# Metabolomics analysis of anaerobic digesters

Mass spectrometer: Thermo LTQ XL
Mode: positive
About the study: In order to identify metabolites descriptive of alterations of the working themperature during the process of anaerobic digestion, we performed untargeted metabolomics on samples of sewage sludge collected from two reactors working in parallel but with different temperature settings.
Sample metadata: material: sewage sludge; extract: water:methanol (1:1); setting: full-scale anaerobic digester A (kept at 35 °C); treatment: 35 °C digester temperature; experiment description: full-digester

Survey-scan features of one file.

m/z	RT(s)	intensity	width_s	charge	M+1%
325.071	614	1.6e4	5	-	-
269.099	614	1.4e4	23	-	-
150.094	614	1.4e4	19	-	-
229.154	615	3.5e4	11	-	-
301.052	615	2.0e4	15	-	-
195.122	615	1.2e4	9	-	-
552.350	616	2.3e4	21	3	56
286.128	616	1.9e4	17	-	-
72.081	616	1.5e4	12	-	-
306.263	616	9.8e3	4	-	-
287.117	617	3.3e5	61	-	-
288.110	617	1.9e5	61	-	-
277.052	617	2.9e4	13	-	-
164.116	617	2.0e4	14	-	-
326.065	617	1.5e4	8	-	-
268.096	617	3.9e4	7	-	-
286.123	617	3.6e4	17	-	-
222.112	617	1.2e4	11	-	-
164.140	617	8.7e3	10	-	-
286.120	618	5.1e4	17	-	-
146.094	618	1.9e4	9	-	-
164.098	618	1.2e4	7	-	-
341.023	619	3.4e5	21	-	-
164.113	619	7.6e4	11	-	-
164.106	619	7.0e4	12	-	-
546.398	619	1.7e4	25	-	-
286.130	619	1.4e4	11	-	-
124.094	619	1.2e4	7	-	-
268.082	619	9.4e3	5	-	-
286.092	619	9.1e3	7	-	-
165.113	620	3.6e5	13	-	-
166.106	620	1.5e5	14	-	-
164.107	620	7.5e4	9	-	-
164.114	620	5.3e4	7	-	-
286.106	620	4.8e4	15	-	-
570.162	620	4.6e4	21	1	23
64.015	621	3.5e5	6	-	-
165.109	621	2.6e5	12	1	4
74.096	621	6.6e4	14	-	-
101.071	621	5.3e4	15	-	-
197.059	621	2.5e4	16	-	-
343.022	621	2.3e4	10	-	-
274.274	621	2.1e4	16	-	-
164.049	621	1.5e4	12	-	-
543.007	621	9.9e3	7	-	-
158.996	622	3.0e4	15	-	-
286.096	622	1.7e4	17	-	-
378.979	622	1.7e4	7	-	-
401.035	622	1.2e4	19	-	-
116.070	623	1.6e5	5	-	-
449.216	623	9.6e4	7	-	-
263.178	623	4.2e4	7	-	-
325.072	623	3.3e4	10	-	-
170.128	623	2.5e4	17	-	-
401.176	623	2.3e4	9	-	-
196.952	623	2.0e4	8	-	-
204.141	623	2.0e4	13	-	-
218.033	623	1.6e4	17	-	-
330.151	623	1.6e4	14	-	-
523.301	623	1.5e4	11	-	-
138.938	623	1.2e4	5	-	-
158.012	623	1.0e4	15	-	-
77.071	623	9.0e3	7	-	-
176.139	624	1.8e5	7	1	6
123.091	624	1.7e5	11	-	-
192.141	624	5.1e4	12	-	-
281.189	624	3.6e4	7	-	-
326.066	624	3.4e4	11	-	-
178.125	624	2.9e4	10	-	-
226.122	624	2.8e4	8	-	-
581.702	624	1.5e4	11	-	-
479.276	624	1.3e4	11	-	-
224.070	624	1.2e4	6	-	-
60.044	624	3.8e5	37	-	-
104.992	624	1.3e5	4	-	-
181.028	624	6.7e4	9	-	-
136.940	624	4.3e4	9	-	-
246.206	624	4.0e4	15	-	-
81.987	624	2.6e4	19	-	-
164.104	624	2.1e4	10	-	-
582.371	624	2.1e4	10	-	-
567.026	624	1.9e4	7	3	93
199.039	624	1.9e4	7	-	-
543.341	624	1.5e4	4	-	-
104.107	624	1.1e4	15	-	-
567.329	624	9.3e3	11	-	-
120.966	625	2.8e5	3	-	-
140.001	625	6.3e4	14	-	-
363.005	625	5.8e4	6	-	-
219.017	625	3.8e4	12	-	-
212.086	625	1.8e4	17	-	-
139.098	625	8.7e3	4	-	-
450.648	626	3.1e4	4	-	-
419.276	627	2.1e4	5	-	-
609.175	627	2.0e4	7	-	-
347.032	628	3.6e5	7	1	6
593.201	628	1.6e5	4	1	17
140.068	628	1.5e5	6	-	-
222.005	628	2.7e4	8	-	-
240.999	628	2.7e4	19	-	-
463.302	628	2.3e4	9	-	-
384.987	628	1.7e4	5	-	-
262.981	629	9.7e4	11	-	-
180.978	629	8.4e4	7	-	-
451.016	629	3.5e4	17	-	-
158.915	629	2.9e4	5	-	-
156.042	629	2.4e4	4	-	-
180.987	629	2.1e4	9	-	-
507.328	629	2.0e4	14	-	-
596.377	629	1.5e4	11	-	-
428.055	629	1.4e4	6	-	-
268.083	630	1.4e4	11	-	-
369.014	631	1.1e5	9	-	-
246.951	631	3.6e4	3	-	-
173.787	631	1.7e4	6	-	-
508.991	631	1.3e4	4	-	-
299.043	632	5.4e4	10	-	-
268.097	632	3.5e4	18	-	-
186.986	632	2.9e4	5	-	-
477.206	632	2.1e4	5	-	-
106.971	632	1.8e4	10	-	-
277.062	632	5.3e4	10	-	-
194.677	632	1.4e4	13	-	-
105.117	632	1.3e4	3	-	-
447.076	633	2.5e5	14	-	-
186.991	633	1.7e5	6	-	-
104.976	633	4.6e4	7	-	-
88.076	633	4.1e4	9	-	-
426.988	633	2.8e4	11	-	-
350.994	633	2.4e4	7	-	-
105.038	633	1.8e4	9	-	-
611.081	634	7.1e4	15	-	-
499.186	634	3.9e4	7	-	-
625.153	634	1.9e4	4	-	-
82.026	635	1.1e5	13	-	-
543.149	635	2.7e4	7	-	-
240.103	635	2.6e4	8	-	-
381.047	635	2.4e4	10	-	-
261.092	636	7.3e4	8	-	-
283.074	636	2.9e4	6	-	-
521.167	636	2.8e4	8	-	-
241.110	636	2.4e4	18	-	-
283.048	636	1.9e4	13	-	-
529.078	637	1.4e5	15	1	21
105.023	637	8.9e4	5	-	-
104.976	637	7.5e4	5	-	-
105.008	637	7.1e4	5	-	-
106.996	637	6.6e4	31	-	-
612.086	637	2.0e4	6	-	-
104.986	638	7.2e4	19	-	-
448.080	638	3.8e4	17	-	-
568.175	638	3.4e4	17	-	-
490.963	638	2.9e4	26	-	-
122.964	638	2.7e4	19	-	-
186.973	638	2.6e4	21	-	-
105.039	638	2.5e4	6	-	-
391.102	638	2.3e4	19	-	-
298.025	638	2.0e4	11	-	-
204.967	638	2.0e4	15	-	-
105.242	638	1.6e4	29	-	-
268.991	638	1.0e5	9	-	-
268.987	638	4.8e4	7	-	-
268.980	638	2.6e4	9	-	-
268.985	639	5.9e4	14	-	-
134.018	639	3.1e4	20	-	-
286.970	639	1.8e4	6	-	-
51.115	639	1.7e4	11	-	-
226.988	640	5.9e4	24	-	-
693.085	640	4.0e4	14	-	-
325.073	640	3.8e4	24	-	-
62.981	640	2.1e4	15	-	-
104.988	641	1.7e5	4	-	-
187.003	641	9.3e4	16	-	-
104.986	641	8.1e4	12	-	-
326.067	641	4.1e4	6	-	-
106.045	641	2.6e4	4	-	-
61.310	641	2.6e4	51	-	-
330.060	641	2.4e4	10	-	-
164.029	641	2.4e4	10	-	-
679.015	642	1.4e5	22	-	-
186.986	642	9.7e4	14	-	-
761.018	642	5.9e4	19	-	-
187.069	642	4.4e4	30	-	-
187.010	642	3.4e4	16	-	-
186.980	642	3.3e4	23	-	-
367.069	642	2.8e4	13	-	-
597.010	643	3.1e5	23	1	17
331.077	643	2.8e4	8	-	-
64.018	644	4.0e4	8	-	-
594.203	644	2.3e4	9	-	-
463.302	644	2.2e4	10	-	-
194.683	644	1.9e4	58	-	-
146.018	645	3.8e5	40	-	-
309.098	645	1.6e5	14	-	-
325.050	645	7.1e4	44	-	-
187.016	645	3.8e4	10	-	-
680.018	645	3.4e4	17	-	-
187.015	645	2.8e4	11	-	-
106.971	645	2.8e4	7	-	-
254.983	645	2.4e4	47	-	-
408.960	645	3.6e4	14	-	-
186.976	645	3.1e4	38	-	-
66.149	645	2.1e4	64	-	-
120.519	645	1.5e4	20	-	-
82.026	646	1.2e5	15	-	-
271.002	646	1.1e5	16	-	-
187.007	646	4.4e4	14	-	-
374.962	646	3.0e4	53	-	-
326.957	647	5.9e4	10	-	-
64.014	647	5.6e4	16	-	-
268.935	647	3.3e4	26	-	-
351.011	647	2.7e4	8	-	-
269.018	647	2.5e4	12	-	-
204.967	647	2.2e4	6	-	-
188.999	648	1.1e5	30	-	-
269.013	648	3.4e4	37	-	-
104.976	649	1.1e5	16	-	-
268.993	649	1.1e5	14	-	-
105.008	649	1.0e5	4	-	-
268.976	649	4.1e4	25	-	-
104.981	649	3.6e4	23	-	-
269.062	649	2.5e4	18	-	-
269.009	650	3.3e4	7	-	-
105.007	651	1.0e5	13	-	-
268.986	651	4.5e4	17	-	-
287.116	651	3.7e4	7	-	-
186.977	651	2.8e4	27	-	-
268.870	651	2.3e4	27	-	-
526.987	651	2.0e4	9	-	-
180.987	651	1.7e4	8	-	-
187.000	652	1.7e5	4	-	-
269.006	652	8.6e4	14	-	-
187.004	652	5.1e4	4	-	-
105.004	652	3.0e4	8	-	-
414.077	652	1.6e4	12	-	-
186.958	653	3.8e4	12	-	-
447.076	653	3.6e4	8	-	-
658.090	654	2.3e4	50	-	-
164.920	655	3.7e5	15	-	-
246.923	655	2.4e5	17	-	-
105.023	655	8.6e4	7	-	-
410.930	655	7.8e4	13	-	-
82.945	655	4.5e4	8	-	-
90.055	655	1.6e4	6	-	-
104.743	655	1.5e4	3	-	-
104.969	655	1.4e4	5	-	-
269.005	656	1.0e5	36	-	-
104.977	656	4.7e4	7	-	-
413.084	656	2.9e4	7	-	-
104.967	656	2.7e4	10	-	-
585.973	656	2.2e4	6	-	-
105.016	656	2.0e4	16	-	-
158.913	656	1.4e4	6	-	-
309.099	657	1.6e5	12	-	-
492.932	657	5.2e4	8	-	-
326.068	657	2.7e4	15	-	-
105.004	657	2.7e4	17	-	-
328.926	658	1.5e5	16	-	-
128.953	658	5.6e4	22	-	-
419.276	658	1.9e4	12	-	-
144.934	658	1.7e4	4	-	-
105.014	658	1.5e4	5	-	-
200.023	658	5.1e4	10	-	-
435.009	659	1.6e4	20	-	-
99.359	659	1.2e4	6	-	-
164.110	660	3.3e5	11	-	-
574.935	660	3.0e4	14	-	-
187.008	660	2.3e4	17	-	-
597.172	660	2.0e4	59	-	-
93.809	660	1.6e4	23	-	-
576.086	661	4.1e4	18	-	-
258.131	661	3.0e4	14	-	-
452.634	662	4.1e4	14	-	-
187.008	662	3.0e4	23	-	-
104.990	663	3.1e5	4	-	-
287.116	663	6.3e4	16	-	-
308.104	663	2.5e4	3	-	-
187.002	664	6.6e4	17	-	-
447.077	664	2.3e4	17	-	-
104.977	665	4.5e4	8	-	-
268.984	665	2.7e4	10	-	-
82.026	665	8.0e4	12	-	-
64.000	665	2.8e4	10	-	-
451.150	665	1.9e4	5	-	-
585.974	665	1.4e4	6	-	-
59.060	666	3.0e5	14	-	-
246.951	666	4.0e4	12	-	-
158.912	666	1.7e4	4	-	-
105.117	666	1.3e4	10	-	-
453.633	666	1.1e4	6	-	-
484.122	666	1.1e4	7	-	-
65.012	667	2.9e4	47	-	-
105.007	667	2.7e4	10	-	-
106.971	667	2.7e4	31	-	-
158.996	667	1.4e4	10	-	-
104.973	667	1.4e4	9	-	-
186.992	668	2.1e5	15	-	-
104.976	668	4.0e4	7	-	-
325.072	668	3.6e4	14	-	-
244.954	669	1.2e5	61	-	-
344.984	669	8.6e4	78	-	-
308.090	669	3.1e4	13	-	-
615.184	669	2.4e4	38	-	-
198.185	669	2.0e4	21	-	-
456.965	669	1.6e4	9	-	-
292.959	670	4.8e4	50	-	-
105.000	670	4.0e4	9	-	-
187.006	670	1.6e4	7	-	-
104.971	670	1.6e4	9	-	-
262.897	670	1.5e4	7	-	-
59.060	671	4.0e5	6	-	-
186.999	672	1.2e5	17	-	-
88.075	672	5.5e4	23	-	-
326.065	672	5.1e4	17	-	-
82.945	672	5.0e4	12	-	-
594.204	672	3.0e4	31	-	-
64.030	672	2.8e4	7	-	-
268.101	672	1.3e4	8	-	-
510.058	672	1.1e4	7	-	-
80.948	672	1.8e5	40	-	-
494.083	672	9.8e4	67	1	27
450.649	672	5.8e4	12	-	-
448.978	672	5.6e4	53	-	-
325.072	672	4.0e4	9	-	-
121.974	673	2.5e4	19	-	-
453.137	673	2.2e4	31	-	-
62.981	674	3.7e4	12	-	-
523.302	674	1.3e4	10	-	-
140.068	675	3.4e4	24	-	-
508.989	675	2.7e4	25	-	-
412.081	676	1.9e5	68	-	-
226.988	676	7.2e4	39	-	-
330.058	676	2.5e4	5	-	-
120.102	676	1.4e4	10	-	-
82.026	677	7.1e4	18	-	-
162.950	677	5.7e4	45	-	-
310.099	677	2.0e4	27	-	-
392.095	677	1.9e4	12	-	-
64.019	677	1.8e4	20	-	-
332.074	678	3.9e4	58	-	-
391.102	678	3.3e4	30	-	-
408.960	678	3.1e4	19	-	-
180.987	678	3.0e4	9	-	-
530.980	678	2.9e4	41	-	-
268.097	678	2.7e4	24	-	-
64.001	678	2.6e4	32	-	-
328.954	678	1.4e4	15	-	-
104.989	678	9.1e4	11	-	-
426.987	678	3.7e4	15	-	-
104.976	678	2.8e4	6	-	-
365.073	678	2.5e4	16	-	-
595.198	678	2.4e4	22	-	-
64.023	678	1.1e4	9	-	-
539.253	679	1.7e4	12	-	-
325.072	680	3.9e4	5	-	-
326.067	680	3.7e4	13	-	-
471.613	680	1.7e4	17	-	-
99.360	680	1.3e4	18	-	-
104.990	681	2.4e5	11	-	-
186.991	681	9.0e4	5	-	-
165.113	681	2.6e4	27	-	-
287.116	682	1.0e5	17	-	-
309.099	685	1.8e5	32	-	-
120.964	685	3.4e4	12	-	-
483.621	685	2.4e4	16	-	-
413.085	685	2.3e4	31	-	-
180.894	685	1.8e4	10	-	-
60.044	685	3.3e5	38	-	-
262.981	685	9.7e4	122	-	-
567.328	685	1.7e4	19	-	-
551.353	685	1.4e4	6	-	-
325.072	686	5.6e4	8	-	-
331.081	686	5.5e4	32	-	-
81.987	686	5.4e4	7	-	-
105.007	686	3.3e4	8	-	-
452.637	686	2.5e4	6	-	-
495.086	686	2.3e4	12	-	-
164.948	686	2.1e4	23	-	-
173.788	686	1.6e4	69	-	-
414.077	686	1.5e4	28	-	-
261.144	686	1.2e4	6	-	-
106.996	687	3.0e4	26	-	-
371.080	687	1.8e4	7	-	-
120.968	689	4.1e4	8	-	-
222.005	689	4.0e4	17	-	-
308.088	689	3.9e4	25	-	-
104.977	689	3.0e4	16	-	-
242.962	689	2.1e4	15	-	-
106.972	689	1.7e4	9	-	-
299.043	689	1.5e4	9	-	-
78.955	690	1.3e4	10	-	-
279.159	690	1.3e4	8	-	-
366.975	691	1.6e5	52	-	-
104.977	692	3.6e4	9	-	-
105.007	692	3.3e4	10	-	-
524.624	692	1.3e4	9	-	-
187.032	692	1.0e4	9	-	-
311.094	693	2.5e4	10	-	-
327.070	693	1.4e4	5	-	-
551.354	693	1.3e4	6	-	-
